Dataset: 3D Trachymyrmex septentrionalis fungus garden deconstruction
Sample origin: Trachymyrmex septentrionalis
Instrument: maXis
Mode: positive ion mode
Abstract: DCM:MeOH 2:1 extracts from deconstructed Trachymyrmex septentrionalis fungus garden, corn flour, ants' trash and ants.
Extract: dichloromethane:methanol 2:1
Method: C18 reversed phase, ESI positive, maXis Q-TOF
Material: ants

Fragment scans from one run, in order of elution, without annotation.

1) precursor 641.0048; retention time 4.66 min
602.0225 100
603.0320 13
641.0105 9
582.0212 5
571.9871 5
604.0280 5
540.0042 5
210.9905 5
123.1182 4
455.9836 4
631.0249 4
304.0880 4
359.2533 4
602.9866 4

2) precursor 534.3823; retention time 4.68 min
242.1734 100
214.1808 73
341.2401 40
171.1481 28
213.1581 23
147.1168 20
253.1649 19
185.1638 19
186.1676 15
243.1783 14
211.1579 13
364.2713 13
215.1864 13
501.3466 12

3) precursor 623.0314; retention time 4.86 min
540.0057 100
623.0320 95
477.9893 37
558.0178 31
475.9954 24
393.9710 22
455.9873 20
413.9771 15
415.9737 14
331.9530 13
541.0086 11
351.9597 10
457.9845 7
289.9433 7

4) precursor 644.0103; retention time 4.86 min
602.0214 100
644.0120 82
637.9633 13
617.9569 9
603.0203 9
518.0112 8
521.9750 8
287.0805 7
327.0135 7
181.0151 7
184.1685 7
355.3038 7
604.0253 7
288.9865 7

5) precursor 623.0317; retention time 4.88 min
540.0060 100
623.0319 92
477.9887 40
558.0165 32
475.9926 24
455.9865 23
393.9705 22
413.9767 15
415.9715 14
331.9541 13
541.0080 12
351.9595 9
289.9425 7
457.9820 6

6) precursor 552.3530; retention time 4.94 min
338.2338 100
184.0730 37
339.2309 20
123.1178 15
552.3566 14
124.1215 10
299.1998 8
273.0296 8
115.0363 8
364.2532 7
281.1682 7
475.9852 6
436.2596 6
335.9695 6

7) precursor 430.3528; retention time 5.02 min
353.2662 100
251.2327 44
144.0998 24
269.1700 23
233.2281 15
354.2664 15
97.1021 12
216.1175 10
283.1909 9
111.0795 9
181.1543 8
209.1919 8
107.0889 7
369.2375 7

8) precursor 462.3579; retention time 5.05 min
362.2677 100
462.3553 71
219.1711 50
266.1762 34
102.0922 16
363.2668 14
406.2997 9
306.2169 8
322.2442 8
220.1837 7
249.1506 7
284.1904 6
190.9655 6
184.1761 6

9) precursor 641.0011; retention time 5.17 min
602.0207 100
603.0287 31
640.9972 20
540.0130 13
400.0465 9
518.0140 8
428.0400 8
581.9838 8
420.2778 7
176.0092 7
467.2003 7
317.2880 6
386.2803 6
161.0995 6

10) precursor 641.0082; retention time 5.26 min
602.0270 100
286.9926 58
582.0200 24
639.2467 19
459.1819 18
518.0081 15
288.9918 12
603.0250 12
232.0988 9
504.4495 9
579.2870 9
620.9954 9
237.0022 9
528.1721 8

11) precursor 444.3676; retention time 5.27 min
444.3663 100
144.1028 12
195.1881 11
367.2841 11
265.2612 9
145.1125 9
102.0896 9
297.2163 8
163.1517 7
385.2702 7
149.1253 7
280.2403 7
369.3066 6
255.1723 6

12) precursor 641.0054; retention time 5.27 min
602.0207 100
286.9889 24
603.0251 22
637.9728 16
639.2599 14
216.0961 11
440.1288 10
245.1279 10
339.2139 9
372.8266 9
414.8565 9
162.0534 8
380.9218 8
249.1422 8

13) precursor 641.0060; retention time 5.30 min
602.0215 100
603.0287 14
455.9861 12
641.0015 12
216.1251 10
337.2090 10
582.0086 9
123.1196 8
402.1476 7
638.2920 7
286.9865 7
518.0175 6
180.1786 6
405.0751 6

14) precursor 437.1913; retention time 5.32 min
437.1953 100
123.1166 12
188.0024 10
272.1111 8
203.0691 7
314.0969 7
307.1876 7
184.0789 7
195.0607 7
253.0473 6
284.1875 6
207.0531 6
352.1461 6
336.9298 6

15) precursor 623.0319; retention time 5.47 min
540.0057 100
623.0314 94
477.9888 40
558.0166 36
475.9926 24
393.9702 24
455.9866 21
415.9725 15
413.9769 14
541.0077 13
331.9534 12
351.9589 10
289.9432 8
457.9834 7

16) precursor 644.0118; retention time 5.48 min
283.0192 100
286.9904 98
644.0115 44
361.2767 33
602.0211 29
641.2606 29
305.0016 20
461.2002 17
287.9945 17
437.1930 13
642.2759 12
284.0179 11
479.2139 11
119.0879 10

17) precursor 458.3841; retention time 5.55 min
458.3837 100
144.1007 18
381.3073 13
382.3077 8
311.2183 7
241.1482 7
256.1628 6
302.2037 6
213.1637 5
143.0919 5
269.1762 5
227.1454 4
391.2369 4
184.0528 4

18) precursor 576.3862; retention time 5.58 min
362.2699 100
219.1717 39
102.0912 27
266.1768 21
123.1195 20
363.2710 14
576.3919 10
250.1593 9
176.1078 9
364.2794 8
146.9814 8
104.1087 7
306.2126 7
401.0099 7

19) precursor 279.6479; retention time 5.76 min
184.0730 100
240.0998 93
216.9787 31
125.0030 31
190.9625 17
181.0260 16
185.0822 15
273.0133 11
228.9750 10
224.1029 10
147.0396 8
167.0239 8
198.9652 7
165.0140 6

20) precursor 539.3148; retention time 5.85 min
483.2476 100
146.9818 21
104.1086 21
337.2728 15
484.2480 7
240.0990 3
359.2517 3

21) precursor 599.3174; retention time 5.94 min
339.2878 100
155.0119 23
340.2965 23
261.0360 11
173.0255 6
123.1198 5
266.2533 5
341.2918 5
335.0628 5
98.9823 5
499.2257 4
149.1301 4
276.1713 4
120.0828 4

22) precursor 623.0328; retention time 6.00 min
623.0322 100
540.0063 95
477.9892 35
558.0165 30
475.9945 21
393.9711 21
455.9880 16
413.9783 13
415.9735 12
541.0071 11
331.9540 9
351.9582 7
289.9451 6
457.9834 6

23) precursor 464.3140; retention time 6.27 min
292.2988 100
310.3082 20
293.3027 17
464.3200 8
311.3151 7
155.0105 5
390.2754 5
98.9849 4
446.3019 3
142.0274 3
312.3122 2
136.0159 2
98.0968 2
109.0987 2

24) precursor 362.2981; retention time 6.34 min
283.2613 100
340.3202 95
302.1928 87
123.1206 47
102.0929 33
202.1053 25
341.3243 24
284.2652 24
128.1071 10
203.1150 10
303.1927 10
335.0001 9
184.0776 9
184.1658 8

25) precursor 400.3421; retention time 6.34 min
400.3397 100
283.2632 43
341.2663 26
144.1025 15
239.2386 10
342.2670 6
284.2645 6
123.1159 4
270.0102 3
117.9654 3
95.0882 3
109.0989 3
181.1041 3
257.2454 3

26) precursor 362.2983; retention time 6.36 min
283.2626 100
340.3183 99
102.0935 88
123.1184 60
302.1960 59
341.3280 26
202.1092 24
284.2658 22
341.2389 14
103.0978 14
303.2065 12
184.1699 10
140.1476 9
342.3206 8

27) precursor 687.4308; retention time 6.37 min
247.1303 100
184.0967 99
300.2316 41
184.0764 33
546.3503 29
574.3531 29
120.0812 28
211.1092 21
346.2354 19
360.2104 19
181.1601 18
659.4333 17
328.2259 16
201.1276 16

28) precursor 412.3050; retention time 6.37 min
202.1071 100
283.2614 40
340.3210 40
123.1177 20
284.2663 16
341.3305 15
324.2146 13
140.1478 10
402.2162 10
341.2469 9
375.2992 9
203.1103 8
102.0945 7
366.3322 6

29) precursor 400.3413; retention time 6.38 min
400.3407 100
144.1022 29
341.2632 19
342.2807 14
239.2433 10
284.2677 9
241.0828 8
109.0995 8
127.1485 7
159.0639 7
283.2672 7
95.0926 6
132.9930 6
162.1121 6

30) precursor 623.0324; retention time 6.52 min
623.0320 100
540.0056 99
477.9891 39
558.0169 36
475.9934 24
393.9699 23
455.9880 17
415.9718 16
413.9779 13
331.9532 11
541.0070 10
289.9427 8
457.9825 7
351.9611 7
